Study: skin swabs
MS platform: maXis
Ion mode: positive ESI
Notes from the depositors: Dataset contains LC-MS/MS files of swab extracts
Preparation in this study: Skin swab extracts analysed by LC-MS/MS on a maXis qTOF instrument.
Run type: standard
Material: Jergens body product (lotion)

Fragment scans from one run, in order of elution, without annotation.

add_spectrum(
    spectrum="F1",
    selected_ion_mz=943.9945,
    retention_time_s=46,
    productMz=[590.8029, 690.4231, 721.8474, 744.6006, 828.2748, 943.9857],
    abundance=[15, 12, 13, 16, 10, 100]
)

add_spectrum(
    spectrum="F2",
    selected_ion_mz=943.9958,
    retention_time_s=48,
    productMz=[321.0345, 514.7046, 548.9214, 594.6730, 632.7755, 775.6567, 848.6148, 857.4832, 883.3856, 943.9864],
    abundance=[21, 13, 16, 12, 21, 20, 13, 10, 12, 100]
)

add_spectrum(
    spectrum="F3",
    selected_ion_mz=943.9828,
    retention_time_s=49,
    productMz=[311.2286, 547.8071, 774.6774, 787.7908, 812.2737, 851.7792, 870.0608],
    abundance=[56, 73, 69, 100, 37, 81, 28]
)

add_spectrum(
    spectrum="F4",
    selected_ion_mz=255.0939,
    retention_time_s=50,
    productMz=[171.1792, 189.1612, 213.1492, 219.8265, 253.1438, 255.0941],
    abundance=[10, 11, 12, 11, 3, 100]
)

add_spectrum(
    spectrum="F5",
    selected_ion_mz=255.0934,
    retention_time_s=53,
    productMz=[81.0643, 84.9591, 85.0903, 195.1074, 196.0958, 219.1339, 232.9059, 233.0333],
    abundance=[16, 100, 88, 52, 94, 48, 68, 78]
)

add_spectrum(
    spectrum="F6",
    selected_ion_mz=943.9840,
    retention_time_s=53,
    productMz=[383.1096, 427.9138, 507.0262, 532.8645, 616.0408, 617.9816, 696.6776, 726.0753, 738.9127, 822.6141],
    abundance=[48, 95, 32, 48, 68, 70, 100, 61, 83, 59]
)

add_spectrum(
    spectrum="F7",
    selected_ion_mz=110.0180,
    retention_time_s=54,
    productMz=[86.0097, 89.5065, 90.5226, 98.5108, 99.0069, 99.5329, 108.5168],
    abundance=[39, 74, 37, 100, 28, 40, 47]
)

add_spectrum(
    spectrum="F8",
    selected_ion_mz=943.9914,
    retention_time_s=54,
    productMz=[196.0973, 308.7686, 501.0562, 523.8513, 532.8190, 616.0619, 668.6759, 684.8051, 836.6797, 943.9945],
    abundance=[28, 13, 15, 24, 18, 18, 15, 11, 15, 100]
)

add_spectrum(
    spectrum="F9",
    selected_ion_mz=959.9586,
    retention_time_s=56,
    productMz=[256.7814, 510.6572, 526.9811, 585.8226, 660.7830, 801.8654, 947.6150, 959.9717],
    abundance=[5, 14, 15, 19, 13, 18, 12, 100]
)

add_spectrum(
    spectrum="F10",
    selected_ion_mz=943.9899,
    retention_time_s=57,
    productMz=[298.1955, 387.1141, 476.7951, 566.2755, 787.7980, 807.5728, 846.0427, 907.6900, 941.0195, 943.9996],
    abundance=[22, 8, 17, 12, 6, 7, 5, 13, 5, 100]
)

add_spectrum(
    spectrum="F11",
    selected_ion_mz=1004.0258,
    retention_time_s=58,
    productMz=[219.1912, 376.8115, 669.9191, 670.6478, 723.6279, 730.7888, 881.1108, 913.0127, 943.9866, 944.9989],
    abundance=[16, 10, 10, 13, 10, 11, 12, 12, 100, 30]
)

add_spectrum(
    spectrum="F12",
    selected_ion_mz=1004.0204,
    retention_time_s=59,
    productMz=[609.8456, 769.7488, 872.0475, 888.3796, 943.9919, 944.1844, 944.9694, 945.0245, 946.0118, 985.0599],
    abundance=[8, 8, 5, 12, 100, 11, 7, 21, 6, 8]
)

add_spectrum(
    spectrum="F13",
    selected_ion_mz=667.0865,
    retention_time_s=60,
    productMz=[290.9220, 332.9705, 349.9603, 411.9838, 434.6677, 475.9875, 477.9873, 622.0318, 623.0362, 624.0096],
    abundance=[8, 9, 10, 8, 14, 12, 13, 100, 15, 11]
)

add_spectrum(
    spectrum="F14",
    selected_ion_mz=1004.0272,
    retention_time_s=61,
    productMz=[322.0409, 558.5666, 626.0449, 688.9565, 713.8318, 798.8426, 868.7890, 943.9889, 944.9962, 990.5143],
    abundance=[8, 6, 10, 5, 5, 10, 8, 100, 15, 5]
)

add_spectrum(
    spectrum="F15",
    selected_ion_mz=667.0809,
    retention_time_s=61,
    productMz=[292.8947, 415.9786, 431.8846, 455.9703, 477.9816, 493.9897, 540.0371, 621.8530, 622.0263, 623.0200],
    abundance=[8, 8, 10, 8, 10, 7, 11, 8, 100, 22]
)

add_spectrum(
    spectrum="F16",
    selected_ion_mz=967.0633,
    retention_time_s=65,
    productMz=[229.9267, 677.9763, 789.9981, 922.0110, 923.0209, 923.9966],
    abundance=[4, 11, 5, 100, 17, 3]
)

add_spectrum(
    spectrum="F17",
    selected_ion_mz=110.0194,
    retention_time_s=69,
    productMz=[98.5122, 98.9251, 99.7655, 110.0192],
    abundance=[100, 7, 6, 25]
)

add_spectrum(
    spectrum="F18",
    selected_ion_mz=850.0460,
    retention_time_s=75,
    productMz=[228.1192, 359.8943, 598.6928, 657.9329, 721.7994, 791.9664, 808.0045, 808.9975, 820.8083, 850.0428],
    abundance=[57, 18, 20, 18, 17, 17, 100, 17, 17, 82]
)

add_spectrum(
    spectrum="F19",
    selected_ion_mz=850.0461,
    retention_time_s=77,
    productMz=[228.1167, 368.9832, 459.0123, 471.9626, 500.9978, 543.9591, 584.8350, 585.1727, 807.9943, 850.0468],
    abundance=[34, 22, 17, 21, 18, 23, 16, 18, 100, 29]
)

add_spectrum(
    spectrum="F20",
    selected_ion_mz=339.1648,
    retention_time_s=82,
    productMz=[154.0800, 159.0022, 175.1179, 175.1574, 176.1243, 177.1241, 206.9702, 243.8927, 303.2334, 339.1672],
    abundance=[9, 6, 100, 7, 6, 9, 8, 7, 7, 20]
)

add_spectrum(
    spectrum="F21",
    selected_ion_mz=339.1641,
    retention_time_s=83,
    productMz=[158.0924, 174.0941, 175.1193, 175.1531, 176.1241, 277.1843, 280.0546, 284.8853, 303.2414, 339.1673],
    abundance=[8, 11, 100, 19, 25, 9, 8, 6, 6, 48]
)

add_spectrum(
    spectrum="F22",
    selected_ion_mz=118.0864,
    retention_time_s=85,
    productMz=[112.9790, 118.0886],
    abundance=[23, 100]
)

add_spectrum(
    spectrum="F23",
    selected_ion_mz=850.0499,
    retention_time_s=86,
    productMz=[227.9218, 228.1249, 229.1255, 339.1576, 484.0727, 737.6912, 787.9820, 807.9995, 809.0141, 850.0481],
    abundance=[24, 23, 29, 28, 21, 24, 23, 100, 28, 31]
)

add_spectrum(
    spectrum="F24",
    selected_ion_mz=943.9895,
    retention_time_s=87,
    productMz=[265.0127, 305.9812, 309.9587, 439.0869, 519.0245, 637.8076, 707.8859, 719.9134, 898.0333, 943.9954],
    abundance=[15, 16, 7, 14, 14, 10, 8, 18, 11, 100]
)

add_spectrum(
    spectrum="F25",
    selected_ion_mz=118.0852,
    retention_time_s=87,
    productMz=[117.9935, 118.0855, 118.1235],
    abundance=[3, 100, 22]
)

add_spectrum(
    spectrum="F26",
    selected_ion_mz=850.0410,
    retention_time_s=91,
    productMz=[236.9634, 279.9687, 424.8971, 429.8847, 479.9347, 523.9544, 609.6785, 635.6985, 808.0041, 813.8130],
    abundance=[20, 31, 25, 22, 22, 26, 23, 30, 100, 18]
)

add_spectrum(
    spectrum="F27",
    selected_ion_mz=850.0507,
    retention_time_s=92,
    productMz=[196.0910, 228.9021, 266.9260, 297.9348, 464.7867, 516.8035, 808.0012, 808.9950, 809.0463, 850.0400],
    abundance=[25, 21, 19, 23, 19, 23, 100, 34, 29, 34]
)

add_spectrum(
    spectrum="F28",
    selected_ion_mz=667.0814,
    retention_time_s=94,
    productMz=[246.9717, 287.9526, 373.9604, 374.0369, 430.9597, 475.9991, 540.0048, 540.0369, 622.0334, 623.0228],
    abundance=[8, 12, 10, 12, 11, 9, 11, 13, 100, 8]
)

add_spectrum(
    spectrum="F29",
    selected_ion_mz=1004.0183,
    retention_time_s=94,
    productMz=[125.0306, 479.9839, 509.0691, 539.0402, 736.9626, 873.0328, 928.2851, 943.9157, 943.9899, 944.9842],
    abundance=[17, 11, 8, 14, 10, 11, 14, 9, 100, 17]
)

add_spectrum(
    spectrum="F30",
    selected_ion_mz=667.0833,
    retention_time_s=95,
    productMz=[245.9369, 247.9196, 375.9453, 477.9821, 493.0735, 540.0087, 593.8557, 622.0302, 622.0872, 623.0466],
    abundance=[20, 15, 15, 20, 12, 14, 12, 100, 34, 15]
)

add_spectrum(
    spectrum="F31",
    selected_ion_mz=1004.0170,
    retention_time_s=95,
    productMz=[563.9722, 667.8702, 725.8591, 836.8422, 851.1576, 928.7927, 943.9938, 944.0728, 945.0005, 986.0638],
    abundance=[14, 3, 7, 14, 12, 13, 100, 39, 53, 9]
)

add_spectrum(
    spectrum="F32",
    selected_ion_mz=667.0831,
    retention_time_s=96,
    productMz=[268.9820, 337.9970, 378.8864, 393.9679, 413.9799, 465.8894, 478.0346, 533.8266, 622.0253, 623.0342],
    abundance=[7, 7, 10, 10, 8, 7, 7, 7, 100, 24]
)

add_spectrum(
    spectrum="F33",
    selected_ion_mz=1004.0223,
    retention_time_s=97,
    productMz=[235.0576, 516.6924, 562.9058, 806.4998, 835.8141, 870.4792, 885.4449, 944.0104, 945.0055, 945.9934],
    abundance=[9, 15, 17, 11, 14, 5, 17, 100, 66, 7]
)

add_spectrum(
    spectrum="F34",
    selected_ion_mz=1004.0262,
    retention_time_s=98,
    productMz=[228.1219, 295.0810, 302.1717, 346.8098, 634.8678, 661.6315, 719.9885, 833.7584, 943.9974, 945.0089],
    abundance=[24, 11, 10, 10, 10, 10, 11, 12, 100, 34]
)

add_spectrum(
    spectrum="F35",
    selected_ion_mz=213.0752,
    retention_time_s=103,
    productMz=[89.0603, 111.0791, 121.0257, 143.9978],
    abundance=[60, 29, 100, 83]
)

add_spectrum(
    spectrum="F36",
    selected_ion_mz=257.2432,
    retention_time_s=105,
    productMz=[188.1298, 197.1203, 201.1855, 237.2250],
    abundance=[100, 52, 22, 54]
)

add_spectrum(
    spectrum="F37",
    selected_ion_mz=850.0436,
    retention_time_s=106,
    productMz=[228.1256, 319.9407, 340.9590, 650.8665, 675.9799, 751.9159, 808.0120, 808.9935, 816.9351, 850.0439],
    abundance=[21, 31, 21, 34, 34, 23, 100, 24, 26, 22]
)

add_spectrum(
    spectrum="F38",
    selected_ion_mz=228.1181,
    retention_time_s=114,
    productMz=[85.1012, 115.9994, 145.9212, 168.0766, 228.1197],
    abundance=[10, 5, 4, 6, 100]
)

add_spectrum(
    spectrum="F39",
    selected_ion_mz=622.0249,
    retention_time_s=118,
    productMz=[216.0023, 227.9311, 267.9438, 269.9365, 351.9665, 361.0472, 382.0262, 413.9722, 540.0142, 622.0284],
    abundance=[6, 7, 7, 9, 8, 6, 8, 5, 16, 100]
)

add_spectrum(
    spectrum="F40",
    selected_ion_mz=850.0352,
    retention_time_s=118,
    productMz=[228.1205, 256.8474, 366.7815, 536.9714, 675.9741, 676.9752, 693.9804, 807.9926, 809.0128, 850.0423],
    abundance=[48, 20, 20, 17, 21, 20, 21, 100, 25, 40]
)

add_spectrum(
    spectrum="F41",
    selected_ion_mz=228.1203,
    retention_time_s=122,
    productMz=[112.0462, 192.2534, 213.0780, 228.1189],
    abundance=[15, 3, 17, 100]
)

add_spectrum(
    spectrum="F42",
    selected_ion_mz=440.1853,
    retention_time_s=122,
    productMz=[226.0996, 226.1291, 227.1139, 228.1233, 228.1844, 229.1284, 230.1304, 255.1369, 381.1887, 424.9955],
    abundance=[13, 7, 8, 100, 11, 14, 18, 8, 6, 5]
)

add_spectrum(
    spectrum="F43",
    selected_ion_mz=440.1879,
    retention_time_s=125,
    productMz=[186.0423, 226.1080, 227.1059, 227.9162, 228.1195, 228.1623, 229.1229, 238.1005, 246.9135, 386.0514],
    abundance=[7, 15, 8, 8, 100, 8, 22, 6, 5, 6]
)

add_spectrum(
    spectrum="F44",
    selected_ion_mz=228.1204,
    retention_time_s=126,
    productMz=[145.9318, 160.9258, 186.9581, 213.0759, 220.0807, 228.1188],
    abundance=[13, 12, 12, 9, 8, 100]
)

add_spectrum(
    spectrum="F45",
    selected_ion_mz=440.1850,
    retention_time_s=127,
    productMz=[196.0956, 226.1044, 228.1208, 229.1199, 234.0219, 280.1068],
    abundance=[3, 13, 100, 12, 4, 3]
)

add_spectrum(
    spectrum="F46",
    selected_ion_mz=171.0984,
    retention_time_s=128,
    productMz=[131.9782, 149.0090, 149.9416, 171.0973],
    abundance=[6, 16, 5, 100]
)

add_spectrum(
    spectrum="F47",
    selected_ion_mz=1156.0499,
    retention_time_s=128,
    productMz=[171.0977, 235.0593, 235.1291, 236.0607, 511.9517, 571.9166, 653.8646, 874.0007, 944.0032, 1136.7281],
    abundance=[5, 100, 6, 17, 5, 5, 6, 6, 12, 5]
)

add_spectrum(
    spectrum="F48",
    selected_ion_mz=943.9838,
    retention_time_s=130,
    productMz=[226.1021, 228.1235, 235.8281, 337.8912, 436.3973, 552.9091, 601.7260, 669.7170, 863.7210, 943.9902],
    abundance=[20, 25, 14, 23, 45, 30, 22, 30, 20, 100]
)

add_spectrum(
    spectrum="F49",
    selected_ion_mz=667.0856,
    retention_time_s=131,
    productMz=[135.0032, 267.9435, 305.9442, 316.7756, 333.9667, 411.7708, 540.0240, 541.0008, 622.0308, 655.9859],
    abundance=[13, 9, 9, 6, 15, 12, 10, 9, 100, 16]
)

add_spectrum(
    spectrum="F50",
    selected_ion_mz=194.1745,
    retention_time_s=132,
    productMz=[133.0848, 138.9297, 170.9665, 175.0852, 177.0879, 178.0066, 188.9495, 194.1735],
    abundance=[65, 90, 65, 48, 100, 42, 82, 18]
)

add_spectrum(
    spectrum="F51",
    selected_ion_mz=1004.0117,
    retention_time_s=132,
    productMz=[229.1541, 277.2090, 432.7886, 727.7769, 831.9108, 872.0305, 944.0015, 944.9937, 945.1158, 945.9985],
    abundance=[26, 22, 11, 16, 17, 11, 100, 16, 13, 13]
)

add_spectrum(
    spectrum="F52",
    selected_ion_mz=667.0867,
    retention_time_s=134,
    productMz=[208.0918, 228.1253, 268.9811, 269.9384, 331.9560, 440.7818, 558.9435, 621.9676, 622.0220, 623.0284],
    abundance=[10, 13, 11, 11, 12, 9, 10, 11, 100, 18]
)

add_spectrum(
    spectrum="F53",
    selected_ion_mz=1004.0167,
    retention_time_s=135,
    productMz=[500.8607, 599.8431, 600.8478, 657.7862, 778.5075, 907.0647, 917.5781, 923.6448, 943.9935, 945.0099],
    abundance=[9, 15, 17, 9, 11, 10, 11, 12, 100, 14]
)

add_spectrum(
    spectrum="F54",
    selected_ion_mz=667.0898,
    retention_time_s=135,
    productMz=[225.9061, 228.1315, 259.8797, 282.8320, 476.9794, 478.0062, 504.9070, 622.0267, 622.0962, 623.0195],
    abundance=[8, 10, 12, 13, 15, 11, 14, 100, 12, 13]
)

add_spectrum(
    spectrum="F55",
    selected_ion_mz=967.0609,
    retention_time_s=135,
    productMz=[232.9244, 319.9456, 565.9594, 677.9802, 789.9888, 790.9910, 922.0110, 923.0151, 924.0319],
    abundance=[2, 2, 3, 3, 10, 3, 100, 23, 2]
)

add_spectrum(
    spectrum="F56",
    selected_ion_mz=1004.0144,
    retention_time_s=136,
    productMz=[229.1247, 416.9479, 437.1366, 481.9799, 508.0495, 681.1309, 810.7653, 943.9875, 944.9960, 945.9873],
    abundance=[15, 9, 8, 8, 9, 8, 8, 100, 16, 8]
)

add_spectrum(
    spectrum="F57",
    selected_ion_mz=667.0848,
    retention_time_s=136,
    productMz=[248.9219, 267.9206, 269.9280, 287.0234, 317.8774, 585.6511, 592.0298, 603.8751, 622.0232, 630.0974],
    abundance=[11, 12, 11, 9, 8, 10, 9, 16, 100, 8]
)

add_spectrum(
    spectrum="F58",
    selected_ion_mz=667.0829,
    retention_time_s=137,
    productMz=[226.1043, 265.9490, 333.9391, 373.9535, 393.9597, 416.9830, 539.9949, 622.0306, 623.0438, 625.0718],
    abundance=[8, 9, 10, 9, 13, 8, 10, 100, 28, 8]
)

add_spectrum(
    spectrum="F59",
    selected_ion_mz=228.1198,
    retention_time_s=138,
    productMz=[183.1693, 204.9665, 209.0787, 228.1170],
    abundance=[9, 11, 11, 100]
)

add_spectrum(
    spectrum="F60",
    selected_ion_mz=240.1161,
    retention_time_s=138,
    productMz=[112.0967, 114.1011, 116.0696, 158.0936, 165.0519, 166.0690, 172.9486, 187.1198, 198.9617, 200.1102],
    abundance=[5, 3, 13, 13, 100, 17, 13, 22, 11, 22]
)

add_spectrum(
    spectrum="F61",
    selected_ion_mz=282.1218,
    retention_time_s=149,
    productMz=[165.0574, 175.1195, 224.0933, 265.2525],
    abundance=[25, 100, 17, 27]
)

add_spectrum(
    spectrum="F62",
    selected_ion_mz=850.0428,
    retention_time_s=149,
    productMz=[228.1167, 299.9275, 436.7454, 452.9541, 465.8478, 543.9615, 563.9590, 659.9485, 793.7379, 808.0042],
    abundance=[13, 28, 19, 19, 12, 15, 12, 13, 17, 100]
)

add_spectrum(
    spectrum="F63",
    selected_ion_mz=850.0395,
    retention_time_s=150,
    productMz=[206.1437, 228.1175, 229.1296, 353.9279, 517.0085, 655.0540, 722.8036, 807.9471, 808.0035, 850.0479],
    abundance=[14, 35, 20, 12, 14, 11, 13, 14, 100, 18]
)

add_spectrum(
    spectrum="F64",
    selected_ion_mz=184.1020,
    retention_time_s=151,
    productMz=[97.9649, 116.0689, 126.9679, 137.1005, 141.9585, 151.0385, 158.0983, 175.0886, 175.1189, 184.1033],
    abundance=[23, 24, 24, 27, 58, 64, 30, 33, 100, 24]
)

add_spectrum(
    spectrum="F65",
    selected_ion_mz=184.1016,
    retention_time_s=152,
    productMz=[97.9593, 116.0732, 130.0974, 141.9596, 151.0394, 152.0388, 158.0909, 165.0583, 175.1181, 176.1190],
    abundance=[6, 20, 18, 11, 27, 11, 9, 5, 100, 10]
)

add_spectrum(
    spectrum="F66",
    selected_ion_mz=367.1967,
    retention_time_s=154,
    productMz=[116.0733, 175.1173, 326.3040, 367.1928],
    abundance=[16, 100, 7, 23]
)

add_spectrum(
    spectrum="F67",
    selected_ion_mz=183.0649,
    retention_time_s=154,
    productMz=[97.9697, 98.9675, 105.0366, 127.9754, 141.9550, 151.0367, 155.9638, 158.0917, 165.0561, 175.1211],
    abundance=[100, 19, 20, 21, 45, 37, 23, 19, 78, 28]
)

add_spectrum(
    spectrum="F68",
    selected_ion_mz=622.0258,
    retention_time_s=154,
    productMz=[210.9203, 245.9277, 311.9559, 327.9593, 331.9562, 349.9657, 393.9772, 476.0104, 477.9832, 622.0332],
    abundance=[6, 5, 4, 4, 5, 5, 5, 7, 13, 100]
)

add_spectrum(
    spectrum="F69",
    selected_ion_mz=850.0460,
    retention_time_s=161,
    productMz=[221.9503, 229.1227, 388.9883, 563.9930, 590.8918, 654.6457, 677.0084, 761.7904, 808.0180, 809.0389],
    abundance=[30, 27, 34, 31, 20, 24, 25, 33, 100, 24]
)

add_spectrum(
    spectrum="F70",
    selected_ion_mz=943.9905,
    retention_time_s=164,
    productMz=[228.1244, 230.1234, 234.0638, 343.1790, 755.8766, 775.9028, 790.7782, 889.7422, 919.3542, 944.0006],
    abundance=[26, 10, 18, 16, 11, 9, 9, 10, 10, 100]
)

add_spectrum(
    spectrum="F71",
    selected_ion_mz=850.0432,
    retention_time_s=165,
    productMz=[212.0325, 228.1161, 228.8917, 459.1475, 608.7868, 630.0260, 642.9520, 655.9041, 802.2532, 808.0142],
    abundance=[20, 26, 10, 13, 24, 14, 18, 28, 11, 100]
)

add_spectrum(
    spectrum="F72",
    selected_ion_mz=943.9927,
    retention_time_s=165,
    productMz=[190.0213, 234.1079, 419.2713, 599.8559, 696.8091, 755.6798, 770.2437, 799.4458, 936.3952, 943.9995],
    abundance=[25, 27, 8, 6, 10, 16, 27, 4, 12, 100]
)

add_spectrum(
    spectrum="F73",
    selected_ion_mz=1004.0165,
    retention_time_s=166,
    productMz=[381.9213, 528.9854, 762.8142, 885.6690, 943.9870, 944.0748, 944.9814, 945.0186, 949.4843, 949.8865],
    abundance=[16, 21, 18, 14, 100, 13, 19, 18, 20, 14]
)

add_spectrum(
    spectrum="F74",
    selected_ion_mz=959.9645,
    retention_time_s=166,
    productMz=[228.1207, 413.9214, 622.0062, 629.7694, 653.9101, 662.8597, 752.8676, 771.2153, 860.7213, 959.9694],
    abundance=[39, 25, 18, 23, 22, 25, 17, 20, 23, 100]
)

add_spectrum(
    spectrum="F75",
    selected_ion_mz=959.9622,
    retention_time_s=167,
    productMz=[212.0579, 228.1074, 453.2949, 706.9694, 718.9453, 727.8211, 753.0386, 873.0400, 904.9402, 959.9761],
    abundance=[10, 14, 10, 11, 13, 18, 14, 13, 13, 100]
)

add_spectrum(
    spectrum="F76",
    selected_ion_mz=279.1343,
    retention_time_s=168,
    productMz=[115.0870, 149.0243, 165.0543, 166.0595, 222.1161, 222.1516, 238.9105, 279.1335],
    abundance=[48, 8, 100, 10, 10, 14, 9, 67]
)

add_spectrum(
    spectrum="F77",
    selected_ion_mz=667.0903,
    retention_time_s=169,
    productMz=[243.1178, 251.0242, 270.1022, 353.9601, 445.0889, 590.9778, 592.0504, 598.9413, 622.0325, 623.0519],
    abundance=[27, 20, 18, 13, 20, 13, 13, 23, 100, 21]
)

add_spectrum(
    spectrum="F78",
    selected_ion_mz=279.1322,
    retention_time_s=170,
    productMz=[114.0576, 165.0532, 166.0570, 222.1191, 225.0153, 234.0666, 238.0329, 279.1319],
    abundance=[12, 100, 15, 42, 17, 16, 17, 91]
)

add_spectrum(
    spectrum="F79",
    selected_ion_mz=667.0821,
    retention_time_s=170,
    productMz=[321.0619, 331.9661, 354.9550, 389.9541, 393.9662, 471.7562, 477.9984, 540.0079, 622.0250, 623.0338],
    abundance=[14, 14, 14, 13, 11, 11, 12, 12, 100, 36]
)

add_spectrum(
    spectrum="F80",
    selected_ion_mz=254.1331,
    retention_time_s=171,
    productMz=[83.0176, 85.1028, 135.0468, 151.0331, 153.1296, 187.1179, 192.9206, 193.0858, 194.8461, 220.1344],
    abundance=[13, 18, 11, 15, 16, 17, 12, 100, 12, 16]
)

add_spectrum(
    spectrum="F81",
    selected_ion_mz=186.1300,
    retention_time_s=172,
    productMz=[101.9454, 149.9293, 163.1090, 165.1185, 168.0893, 172.0459],
    abundance=[66, 43, 100, 50, 11, 69]
)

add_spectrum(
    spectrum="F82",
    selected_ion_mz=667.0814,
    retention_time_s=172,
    productMz=[206.9651, 324.7896, 411.9769, 425.2074, 438.8859, 541.0079, 621.7095, 622.0272, 623.0294, 624.0465],
    abundance=[15, 20, 16, 17, 16, 13, 16, 100, 21, 18]
)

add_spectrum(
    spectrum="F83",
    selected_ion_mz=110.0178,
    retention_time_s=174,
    productMz=[89.5062, 89.5473, 91.0653, 98.5123, 98.6381, 100.3129, 110.0201],
    abundance=[61, 35, 4, 100, 9, 5, 87]
)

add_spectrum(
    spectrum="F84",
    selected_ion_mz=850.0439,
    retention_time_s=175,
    productMz=[188.1250, 228.1355, 434.9430, 451.9515, 601.0486, 626.9946, 645.8314, 808.0069, 809.9530, 850.0369],
    abundance=[17, 15, 13, 23, 13, 18, 14, 100, 13, 26]
)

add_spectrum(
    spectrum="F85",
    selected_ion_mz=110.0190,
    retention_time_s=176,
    productMz=[87.0044, 89.5015, 89.5428, 98.5101, 110.0202],
    abundance=[16, 11, 24, 100, 81]
)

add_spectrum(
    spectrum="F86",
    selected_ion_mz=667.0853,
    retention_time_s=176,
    productMz=[138.0501, 143.0508, 190.0205, 289.1023, 420.8047, 455.9995, 462.0088, 525.8030, 622.0338, 623.0135],
    abundance=[18, 12, 15, 12, 11, 15, 13, 16, 100, 14]
)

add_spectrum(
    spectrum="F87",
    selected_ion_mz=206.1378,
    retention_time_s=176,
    productMz=[76.0692, 102.0528, 170.1172, 188.1308, 206.1413],
    abundance=[11, 10, 8, 16, 100]
)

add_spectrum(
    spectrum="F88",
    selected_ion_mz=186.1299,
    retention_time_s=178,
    productMz=[84.0475, 93.0356, 127.0951, 128.9524, 140.0699, 161.9661, 163.1230, 164.1105, 168.0959, 181.1237],
    abundance=[55, 50, 56, 49, 60, 37, 100, 35, 51, 60]
)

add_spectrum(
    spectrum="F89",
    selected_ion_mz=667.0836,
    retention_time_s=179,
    productMz=[226.9894, 228.1213, 363.2486, 373.9648, 405.8218, 496.9264, 570.8783, 622.0328, 623.0042, 623.0399],
    abundance=[29, 30, 15, 14, 17, 17, 15, 100, 19, 42]
)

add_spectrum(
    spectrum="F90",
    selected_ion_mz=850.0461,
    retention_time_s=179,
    productMz=[210.9173, 234.0042, 250.0883, 457.9118, 575.7219, 577.8685, 610.9371, 660.9598, 676.9773, 808.0176],
    abundance=[28, 38, 44, 30, 26, 25, 31, 25, 30, 100]
)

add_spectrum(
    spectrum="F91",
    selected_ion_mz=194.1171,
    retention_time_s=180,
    productMz=[134.8844, 135.0448, 153.0507, 176.9505, 177.0037],
    abundance=[86, 77, 46, 100, 98]
)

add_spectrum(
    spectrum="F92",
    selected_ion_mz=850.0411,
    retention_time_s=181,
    productMz=[140.0693, 228.1350, 248.9248, 381.0058, 399.9514, 506.7347, 568.4066, 756.8857, 807.9898, 809.0159],
    abundance=[29, 20, 26, 21, 25, 24, 24, 27, 100, 47]
)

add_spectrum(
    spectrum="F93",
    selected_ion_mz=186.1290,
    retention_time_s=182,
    productMz=[125.0318, 141.9850, 143.9615, 146.1047, 162.0162, 163.1138, 163.9400, 163.9999, 164.9840, 181.1217],
    abundance=[17, 19, 25, 21, 22, 100, 12, 14, 34, 7]
)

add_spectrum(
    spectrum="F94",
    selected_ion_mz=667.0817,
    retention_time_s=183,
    productMz=[182.9697, 191.9505, 228.1235, 267.9413, 331.9426, 410.8485, 455.9708, 622.0297, 623.0328, 628.0240],
    abundance=[20, 13, 13, 16, 23, 17, 17, 100, 19, 14]
)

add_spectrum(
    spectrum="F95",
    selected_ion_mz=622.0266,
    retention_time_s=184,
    productMz=[227.9261, 269.9897, 326.9203, 331.9571, 395.9758, 475.9880, 477.9869, 540.0045, 576.6462, 622.0215],
    abundance=[10, 7, 6, 11, 6, 6, 12, 14, 8, 100]
)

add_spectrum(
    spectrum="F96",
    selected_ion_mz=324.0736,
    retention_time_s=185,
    productMz=[111.0377, 121.0274, 191.0026, 209.0099, 223.0259, 241.0364, 241.1224, 255.0360, 257.0563, 266.0613],
    abundance=[9, 100, 20, 14, 11, 14, 9, 11, 20, 15]
)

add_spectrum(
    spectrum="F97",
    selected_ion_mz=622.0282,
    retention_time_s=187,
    productMz=[254.9226, 268.9847, 269.9337, 394.9652, 413.9695, 414.9761, 416.9648, 540.0118, 541.0208, 622.0347],
    abundance=[7, 14, 8, 9, 10, 8, 10, 7, 9, 100]
)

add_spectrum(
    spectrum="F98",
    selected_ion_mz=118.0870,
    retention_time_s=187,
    productMz=[91.0560, 118.0880],
    abundance=[18, 100]
)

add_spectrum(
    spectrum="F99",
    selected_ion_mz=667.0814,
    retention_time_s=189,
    productMz=[227.9200, 270.9825, 272.9309, 393.9823, 445.2058, 476.0107, 578.7929, 619.0580, 622.0325, 630.2178],
    abundance=[17, 29, 19, 19, 18, 21, 17, 17, 100, 21]
)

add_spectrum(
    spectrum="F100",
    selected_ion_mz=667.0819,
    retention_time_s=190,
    productMz=[228.9099, 268.9271, 421.9085, 428.9863, 559.0170, 622.0321, 623.0326, 625.0463, 634.9127, 646.1583],
    abundance=[16, 13, 12, 14, 12, 100, 18, 16, 22, 15]
)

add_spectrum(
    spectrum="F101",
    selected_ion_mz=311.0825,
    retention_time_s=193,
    productMz=[143.0397, 155.0603, 210.9293, 218.0237, 251.1681, 278.0933, 293.1042, 295.2347, 308.9170, 311.0827],
    abundance=[7, 7, 8, 18, 9, 8, 9, 10, 9, 100]
)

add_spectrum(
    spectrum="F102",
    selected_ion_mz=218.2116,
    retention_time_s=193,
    productMz=[134.8858, 161.0021, 210.0245, 218.2141],
    abundance=[11, 17, 15, 100]
)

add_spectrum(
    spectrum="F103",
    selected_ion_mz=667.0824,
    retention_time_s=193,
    productMz=[212.9186, 214.9996, 350.8834, 391.9844, 413.9594, 477.0018, 517.9993, 622.0361, 622.9330, 624.0325],
    abundance=[15, 12, 12, 14, 12, 12, 12, 100, 14, 12]
)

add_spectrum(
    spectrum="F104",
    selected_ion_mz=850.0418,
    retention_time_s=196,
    productMz=[83.0127, 210.1432, 226.0944, 228.1198, 245.9314, 344.9442, 658.7955, 675.9564, 807.9412, 808.0028],
    abundance=[37, 55, 38, 86, 36, 38, 61, 47, 39, 100]
)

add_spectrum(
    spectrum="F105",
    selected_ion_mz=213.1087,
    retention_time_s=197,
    productMz=[84.9602, 89.0546, 111.0346, 125.9903, 177.0825, 195.1262, 213.1118],
    abundance=[14, 3, 16, 15, 11, 16, 100]
)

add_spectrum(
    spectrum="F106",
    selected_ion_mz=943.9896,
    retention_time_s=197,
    productMz=[194.0576, 228.1174, 395.9329, 464.3270, 613.9978, 672.4089, 813.0828, 832.1411, 870.1353, 943.9959],
    abundance=[16, 21, 16, 14, 12, 21, 12, 13, 12, 100]
)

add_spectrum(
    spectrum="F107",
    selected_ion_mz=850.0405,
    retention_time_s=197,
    productMz=[231.9203, 314.9760, 349.8347, 359.9351, 432.9263, 552.5444, 618.9858, 628.9937, 808.0071, 808.9860],
    abundance=[24, 34, 19, 41, 21, 21, 29, 20, 100, 26]
)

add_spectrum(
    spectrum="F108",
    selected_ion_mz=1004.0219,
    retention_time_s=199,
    productMz=[196.0974, 312.7837, 336.8160, 706.7344, 722.6710, 890.0665, 906.7865, 943.9211, 943.9999, 944.9979],
    abundance=[25, 13, 17, 15, 15, 11, 7, 15, 100, 32]
)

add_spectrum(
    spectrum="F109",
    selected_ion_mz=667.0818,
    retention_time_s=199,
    productMz=[168.9741, 228.1106, 238.0980, 256.8602, 324.8602, 376.6979, 569.0918, 622.0280, 622.2539, 623.0142],
    abundance=[11, 8, 9, 10, 12, 9, 8, 100, 7, 19]
)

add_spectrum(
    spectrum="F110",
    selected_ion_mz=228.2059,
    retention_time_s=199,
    productMz=[140.1180, 149.0604, 156.1461, 169.0372, 175.9108, 183.1498, 183.1807, 184.1560, 186.9580, 228.2067],
    abundance=[40, 31, 29, 42, 33, 100, 52, 51, 30, 49]
)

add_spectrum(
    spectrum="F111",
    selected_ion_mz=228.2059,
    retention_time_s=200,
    productMz=[145.9282, 156.1358, 183.1492, 184.1475, 184.1659, 186.8373, 186.9568, 213.1122],
    abundance=[16, 12, 100, 11, 8, 12, 25, 11]
)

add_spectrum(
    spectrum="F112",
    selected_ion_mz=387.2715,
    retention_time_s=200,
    productMz=[190.8527, 200.8435, 205.1317, 206.1340, 228.1186, 271.0328, 342.8518, 368.9886],
    abundance=[14, 17, 100, 19, 12, 6, 10, 10]
)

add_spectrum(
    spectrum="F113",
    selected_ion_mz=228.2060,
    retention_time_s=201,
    productMz=[156.1628, 183.1472, 184.1453, 186.9612, 228.2063],
    abundance=[35, 99, 95, 100, 65]
)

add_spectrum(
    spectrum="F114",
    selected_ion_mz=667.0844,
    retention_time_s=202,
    productMz=[228.1200, 281.9718, 331.0095, 336.9783, 497.6815, 541.3065, 552.8755, 622.0264, 623.0327, 655.6108],
    abundance=[19, 20, 15, 16, 17, 19, 15, 100, 28, 21]
)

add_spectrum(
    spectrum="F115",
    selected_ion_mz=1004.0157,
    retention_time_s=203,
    productMz=[713.8144, 740.6461, 820.8114, 895.9853, 900.7128, 943.9945, 944.9834, 946.0124, 946.0511, 956.3428],
    abundance=[10, 8, 10, 7, 11, 100, 8, 7, 6, 13]
)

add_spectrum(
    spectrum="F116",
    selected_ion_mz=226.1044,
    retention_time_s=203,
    productMz=[96.0333, 186.0939, 192.9540, 226.1078],
    abundance=[19, 51, 62, 100]
)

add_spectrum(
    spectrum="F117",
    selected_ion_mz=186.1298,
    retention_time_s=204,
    productMz=[127.0947, 145.1040, 161.1376, 163.1136, 163.9602, 164.0904, 164.1155, 181.0927, 181.1276, 186.1297],
    abundance=[22, 32, 26, 79, 15, 14, 27, 13, 7, 100]
)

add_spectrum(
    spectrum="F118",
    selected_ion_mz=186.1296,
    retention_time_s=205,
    productMz=[80.9504, 128.9473, 142.0938, 144.0930, 145.1049, 162.1000, 163.1176, 164.1132, 181.1313, 186.1271],
    abundance=[9, 10, 11, 8, 24, 11, 100, 22, 16, 82]
)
